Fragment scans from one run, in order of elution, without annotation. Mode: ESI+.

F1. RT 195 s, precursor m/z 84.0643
1) 56.0502;999
2) 57.0706;113
3) 67.0548;32

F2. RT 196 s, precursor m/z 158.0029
1) 125.0025;999
2) 97.0079;648
3) 106.9921;561
4) 78.9975;220
5) 130.0079;76
6) 148.0184;71
7) 56.9654;40
8) 120.0234;39
9) 158.0028;33

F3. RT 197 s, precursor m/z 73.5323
1) 56.0501;999
2) 57.0342;368
3) 56.0583;212
4) 71.0296;67
5) 55.0552;42

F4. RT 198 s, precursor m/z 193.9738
1) 135.0440;999
2) 58.0658;250
3) 107.0493;188
4) 56.9655;38
5) 174.0074;35
6) 54.0345;30

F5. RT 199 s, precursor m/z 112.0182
1) 89.0023;999
2) 77.0133;954
3) 98.0076;547
4) 56.9655;419
5) 68.0082;407
6) 86.0184;351
7) 61.0403;205
8) 88.0044;77
9) 70.9423;68
10) 70.0656;54
11) 79.9975;41
12) 100.0292;37

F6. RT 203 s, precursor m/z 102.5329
1) 56.9655;999
2) 79.0183;498
3) 88.0235;197
4) 70.0130;119

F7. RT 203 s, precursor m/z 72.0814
1) 72.0813;999
2) 55.0549;484
3) 57.0580;146
4) 56.0502;16
5) 53.0393;16

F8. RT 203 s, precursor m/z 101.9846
1) 56.9655;999
2) 79.0184;561
3) 88.0236;255
4) 70.0131;147

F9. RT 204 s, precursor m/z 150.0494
1) 122.0193;999
2) 99.0036;423
3) 132.0036;217
4) 97.0079;80
5) 145.0355;68
6) 105.0701;44
7) 104.0088;39
8) 80.9933;35
9) 60.9871;33
10) 56.9654;30

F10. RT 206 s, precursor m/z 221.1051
1) 174.9848;999
2) 198.0008;410
3) 90.9770;316
4) 156.9742;121
5) 179.9900;77

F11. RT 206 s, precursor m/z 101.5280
1) 56.9655;999
2) 79.0183;546
3) 70.0131;197
4) 88.0235;156

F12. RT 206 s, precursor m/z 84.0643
1) 56.0502;999
2) 57.0706;335
3) 67.0548;35
4) 60.9584;32

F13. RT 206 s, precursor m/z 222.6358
1) 176.9804;999
2) 199.9964;767
3) 72.0813;292
4) 194.9910;144
5) 181.9857;85
6) 158.9696;61
7) 174.9850;41

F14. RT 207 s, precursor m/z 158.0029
1) 125.0025;999
2) 97.0079;643
3) 106.9921;572
4) 78.9975;212
5) 148.0183;75
6) 130.0078;71
7) 120.0239;43
8) 158.0028;36
9) 56.9655;34

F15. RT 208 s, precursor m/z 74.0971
1) 74.0970;999
2) 56.0502;207
3) 57.0342;94
4) 57.0706;22
5) 70.2369;21

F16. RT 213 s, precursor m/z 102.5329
1) 56.9655;999
2) 79.0183;399
3) 88.0235;201
4) 70.0131;101

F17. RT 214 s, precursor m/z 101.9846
1) 56.9655;999
2) 79.0183;515
3) 88.0235;229
4) 70.0131;136

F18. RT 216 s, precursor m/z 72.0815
1) 72.0813;999
2) 55.0549;407
3) 57.0580;138
4) 55.0186;21
5) 56.0502;18

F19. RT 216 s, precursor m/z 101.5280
1) 56.9654;999
2) 79.0183;567
3) 70.0131;201
4) 88.0235;159

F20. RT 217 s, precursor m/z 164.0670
1) 100.0246;999
2) 141.0246;440
3) 118.0351;199
4) 82.0143;158
5) 123.0400;137
6) 140.9818;121
7) 56.9654;65
8) 139.9821;61
9) 117.9662;57
10) 140.0298;33

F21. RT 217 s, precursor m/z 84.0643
1) 56.0502;999
2) 57.0705;68

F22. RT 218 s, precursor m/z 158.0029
1) 125.0025;999
2) 97.0079;654
3) 106.9921;543
4) 78.9975;212
5) 148.0184;77
6) 130.0079;75
7) 120.0237;50
8) 56.9655;36

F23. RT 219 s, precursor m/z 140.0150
1) 74.0969;999
2) 56.9654;214
3) 116.9654;201
4) 116.9725;65
5) 114.0889;58
6) 80.9454;52

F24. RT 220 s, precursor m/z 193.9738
1) 135.0440;999
2) 58.0658;243
3) 107.0493;166

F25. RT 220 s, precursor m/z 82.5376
1) 55.0549;999
2) 71.0297;999
3) 56.9655;788
4) 52.8992;121
5) 58.9614;114

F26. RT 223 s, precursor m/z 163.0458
1) 140.0296;999
2) 139.9820;544
3) 163.0456;482
4) 116.9662;289
5) 80.9455;170
6) 84.9601;81
7) 122.0190;70
8) 138.0338;63
9) 98.9559;57
10) 105.0337;43
11) 56.9654;42

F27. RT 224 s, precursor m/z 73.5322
1) 56.0502;999
2) 57.0342;389
3) 57.0703;46

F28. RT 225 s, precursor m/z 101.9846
1) 56.9655;999
2) 79.0184;480
3) 88.0235;206
4) 70.0131;142

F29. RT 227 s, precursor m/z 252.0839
1) 252.0838;999
2) 84.9601;570
3) 217.9317;489
4) 226.9367;481
5) 212.9395;263
6) 203.9339;257
7) 228.9138;136
8) 229.0751;123
9) 208.9260;62
10) 194.9292;57
11) 200.9191;53
12) 102.9706;40
13) 190.9340;37
14) 218.9296;34
15) 56.9654;32
16) 136.0615;30
17) 172.9223;28
18) 235.9405;26
19) 82.0549;22

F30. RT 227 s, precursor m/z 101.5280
1) 56.9654;999
2) 79.0183;546
3) 70.0131;194
4) 88.0235;155

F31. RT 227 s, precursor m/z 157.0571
1) 56.9655;999
2) 115.9642;213
3) 97.9916;184
4) 74.9381;118
5) 74.9316;85
6) 116.0021;82
7) 133.9754;46
8) 92.9484;41
9) 72.0814;35

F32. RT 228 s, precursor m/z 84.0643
1) 56.0502;999
2) 67.0548;35

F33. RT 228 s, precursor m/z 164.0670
1) 100.0246;999
2) 141.0246;381
3) 118.0349;211
4) 82.0143;171
5) 123.0402;106
6) 140.9819;100
7) 140.0298;81
8) 84.9601;54
9) 164.0699;50
10) 56.9653;50
11) 117.9663;35

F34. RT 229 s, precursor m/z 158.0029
1) 125.0025;999
2) 97.0079;646
3) 106.9921;585
4) 78.9975;252
5) 130.0077;97
6) 148.0182;96
7) 120.0237;56
8) 56.9654;54
9) 158.0024;38

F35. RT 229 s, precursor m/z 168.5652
1) 84.9601;999
2) 86.9561;261
3) 56.9654;211
4) 85.9634;197
5) 102.9705;174
6) 86.9643;170
7) 106.0101;152
8) 129.0256;137
9) 120.0197;127
10) 97.0048;111
11) 88.9529;100
12) 125.9861;61
13) 156.9806;58
14) 143.9966;52
15) 104.9665;51
16) 120.9807;46
17) 103.9737;31

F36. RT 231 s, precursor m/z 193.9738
1) 135.0440;999
2) 58.0658;246
3) 107.0494;185

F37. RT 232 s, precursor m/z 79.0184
1) 79.0217;999
2) 63.9984;496
3) 61.0113;164
4) 71.4698;143
5) 56.9656;110
6) 62.9529;69
7) 54.4535;54

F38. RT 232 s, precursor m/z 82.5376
1) 56.9655;999
2) 55.0550;953
3) 71.0296;726

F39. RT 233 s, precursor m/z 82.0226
1) 56.9654;999
2) 79.0184;68
3) 70.9677;41

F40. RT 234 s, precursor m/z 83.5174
1) 56.0501;999
2) 60.9584;167
3) 55.0549;126

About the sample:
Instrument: Q Exactive Plus
Material: backyard soil
Setting: city: Norman
State: OK
Method: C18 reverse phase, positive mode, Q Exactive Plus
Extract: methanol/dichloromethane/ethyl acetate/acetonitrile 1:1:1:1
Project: Universtiy of Oklahoma USA soils 2019
